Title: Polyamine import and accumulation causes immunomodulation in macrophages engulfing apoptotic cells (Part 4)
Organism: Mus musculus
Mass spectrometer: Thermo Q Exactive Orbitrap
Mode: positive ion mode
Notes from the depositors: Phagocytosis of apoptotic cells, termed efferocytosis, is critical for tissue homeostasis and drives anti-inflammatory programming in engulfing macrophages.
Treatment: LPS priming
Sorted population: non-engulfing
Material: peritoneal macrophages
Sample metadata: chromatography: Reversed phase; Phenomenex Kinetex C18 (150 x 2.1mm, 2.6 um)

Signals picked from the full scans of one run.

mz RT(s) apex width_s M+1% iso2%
70.029 206 2.8e4 8 - -
112.051 206 9.0e5 21 - -
74.061 206 5.2e5 3 - -
100.060 206 2.3e5 2 - -
147.066 206 7.5e4 2 - -
79.030 206 6.5e4 10 - -
118.065 206 2.5e4 7 - -
97.053 206 2.5e4 4 - -
174.090 208 6.1e4 36 - -
680.478 208 3.9e4 7 - -
708.509 208 3.3e4 11 - -
131.118 208 2.2e4 19 - -
137.095 208 2.2e4 10 - -
685.433 209 3.4e4 11 - -
70.041 209 2.0e4 13 - -
100.060 209 2.6e5 2 - -
160.074 209 9.2e4 3 - -
139.050 209 4.4e4 7 - -
140.089 209 4.3e4 4 - -
106.050 209 2.3e4 5 - -
85.037 209 7.0e4 9 - -
86.037 209 6.0e4 5 - -
121.059 209 2.0e4 7 - -
76.040 210 1.1e6 2 - -
136.021 210 1.8e5 58 6 -
175.097 210 1.3e5 4 - -
135.066 210 8.9e4 22 - -
151.061 210 3.5e4 15 - -
136.083 210 2.3e4 32 - -
162.066 210 2.2e4 5 - -
216.123 210 2.2e4 3 - -
133.051 210 2.1e4 3 - -
156.040 211 9.3e4 13 - -
206.103 211 2.7e4 17 - -
686.436 211 2.7e4 6 - -
228.195 211 3.0e4 11 - -
250.177 211 2.9e4 8 - -
126.094 211 2.1e4 11 - -
124.090 211 1.3e5 6 - -
124.092 211 7.9e4 2 - -
130.097 211 2.5e4 2 - -
72.045 212 9.8e5 7 - -
87.092 212 2.0e5 4 - -
182.985 212 1.8e5 1 - -
82.042 212 1.4e5 17 - -
213.146 212 3.1e4 13 - -
224.011 212 2.6e4 4 - -
95.061 212 9.9e5 8 - -
74.097 212 5.7e5 10 - -
165.077 212 2.5e5 38 - -
177.113 212 1.7e5 32 - -
128.118 212 1.2e5 21 - -
413.265 212 1.2e5 2 23 -
124.082 212 1.0e5 2 - -
391.283 212 9.1e4 3 27 -
86.037 212 6.7e4 7 - -
82.066 212 4.6e4 2 - -
104.035 212 4.4e4 21 - -
242.283 212 3.9e4 8 - -
132.055 212 3.0e4 7 - -
436.341 212 2.4e4 3 - -
197.103 212 3.6e5 59 - -
180.096 212 3.0e5 53 - -
116.082 212 8.5e4 18 - -
143.045 212 2.9e4 21 - -
110.035 212 2.6e4 19 - -
103.087 212 2.6e4 3 - -
109.064 212 2.5e4 13 - -
114.079 212 2.3e4 8 - -
124.040 212 2.3e4 4 - -
127.074 212 2.2e4 5 - -
314.778 213 2.1e4 15 - -
140.903 215 4.4e4 16 - -
113.054 215 3.7e4 12 - -
115.075 215 2.8e4 11 - -
187.097 215 2.0e4 11 - -
68.050 215 7.0e5 6 - -
83.058 215 3.5e5 4 - -
113.107 215 5.9e4 12 - -
153.102 215 2.1e4 3 - -
101.035 216 2.2e5 18 - -
92.035 216 8.3e4 7 - -
149.094 216 6.7e4 35 - -
113.067 216 6.5e4 6 - -
117.030 216 9.4e4 2 - -
181.108 216 7.8e4 21 - -
172.071 216 7.3e4 13 - -
99.019 216 6.0e4 6 - -
256.820 216 4.2e4 5 - -
119.060 216 4.2e4 11 - -
75.032 216 3.5e4 7 - -
106.050 216 3.5e4 9 - -
125.035 216 3.0e4 12 - -
89.035 216 2.6e4 11 - -
114.043 216 2.5e4 10 - -
274.880 216 2.2e4 6 - -
169.108 216 2.2e4 4 - -
114.079 216 2.0e4 4 - -
789.616 216 2.0e4 6 - -
122.096 216 2.1e4 17 - -
204.088 217 3.3e4 8 - -
162.066 217 2.9e4 3 - -
153.085 217 2.3e4 14 - -
72.045 217 6.7e5 3 - -
108.056 217 1.5e5 9 - -
160.074 217 1.0e5 12 - -
204.124 217 2.4e4 8 - -
149.090 217 2.1e4 4 - -
180.076 218 5.9e4 11 - -
198.862 218 5.1e4 14 - -
288.289 218 2.2e4 5 - -
162.907 218 2.1e4 7 - -
166.061 218 6.5e4 32 - -
184.071 218 3.4e4 7 - -
162.085 218 2.5e4 11 - -
104.050 218 2.4e4 3 - -
113.077 218 2.3e4 7 - -
95.061 218 1.0e6 7 - -
137.082 218 4.9e5 53 - -
80.050 218 3.6e5 5 6 -
123.055 218 3.1e5 21 6 -
82.053 218 2.5e5 19 - -
126.066 218 2.2e5 12 - -
154.061 218 2.2e5 36 - -
107.061 218 1.9e5 7 10 -
182.985 218 1.3e5 4 - -
200.093 218 9.2e4 7 - -
70.066 218 8.2e4 7 - -
150.090 218 8.2e4 21 - -
100.076 218 7.5e4 5 - -
125.095 218 7.0e4 5 - -
146.081 218 7.0e4 5 - -
140.076 218 6.6e4 7 - -
98.060 218 6.3e4 7 - -
195.087 218 5.9e4 8 - -
82.066 218 5.6e4 5 - -
132.055 218 5.5e4 9 - -
130.050 218 4.3e4 27 - -
98.097 218 4.2e4 11 - -
133.063 218 4.0e4 6 - -
136.075 218 3.5e4 3 - -
160.079 218 3.2e4 3 - -
199.180 218 2.8e4 8 - -
116.046 218 2.8e4 17 - -
144.102 218 2.7e4 7 - -
140.089 218 2.4e4 2 - -
155.101 218 2.3e4 7 - -
207.087 218 2.3e4 11 - -
96.045 218 2.3e4 12 - -
178.116 218 2.2e4 4 - -
97.076 219 7.0e5 7 - -
84.058 219 4.7e5 7 6 -
113.035 219 1.6e5 3 - -
70.029 219 2.4e4 8 - -
112.051 219 1.1e6 8 - -
123.079 219 8.5e5 7 12 -
72.045 219 8.1e5 6 4 -
68.050 219 7.9e5 5 4 -
74.061 219 7.4e5 12 3 -
101.067 219 6.7e5 8 - -
74.048 219 3.5e5 21 - -
139.074 219 3.2e5 53 18 -
87.056 219 2.6e5 17 - -
97.040 219 1.8e5 21 - -
73.040 219 1.4e5 15 - -
116.058 219 1.2e5 18 - -
73.053 219 1.2e5 11 - -
100.067 219 1.1e5 6 - -
113.067 219 6.5e4 7 - -
126.079 219 6.3e4 5 - -
100.053 219 6.3e4 2 - -
218.108 219 2.0e4 4 - -
184.075 219 2.0e4 10 - -
96.064 219 6.1e4 5 - -
100.068 219 4.6e4 7 - -
110.084 219 2.8e4 7 - -
100.069 219 2.2e4 4 - -
130.097 219 2.2e4 2 - -
158.056 220 3.0e4 12 - -
119.045 220 2.4e4 15 - -
155.069 220 2.0e4 11 - -
209.103 220 2.0e4 2 - -
94.066 220 2.2e4 11 - -
702.212 221 3.9e5 3 59 43
707.167 221 1.2e5 3 53 48
138.906 221 6.7e4 15 - -
730.242 222 3.4e4 3 57 59
179.084 222 2.1e4 3 - -
122.071 223 1.1e6 7 - -
124.051 223 8.1e5 14 - -
115.050 223 6.1e5 21 5 -
75.056 223 4.6e5 4 - -
90.055 223 4.5e5 3 - -
158.092 223 9.0e4 3 - -
86.037 223 8.6e4 3 - -
131.045 223 7.2e4 2 - -
145.061 223 7.0e4 3 - -
150.066 223 6.7e4 6 - -
113.068 223 5.2e4 3 - -
83.082 223 4.6e4 3 - -
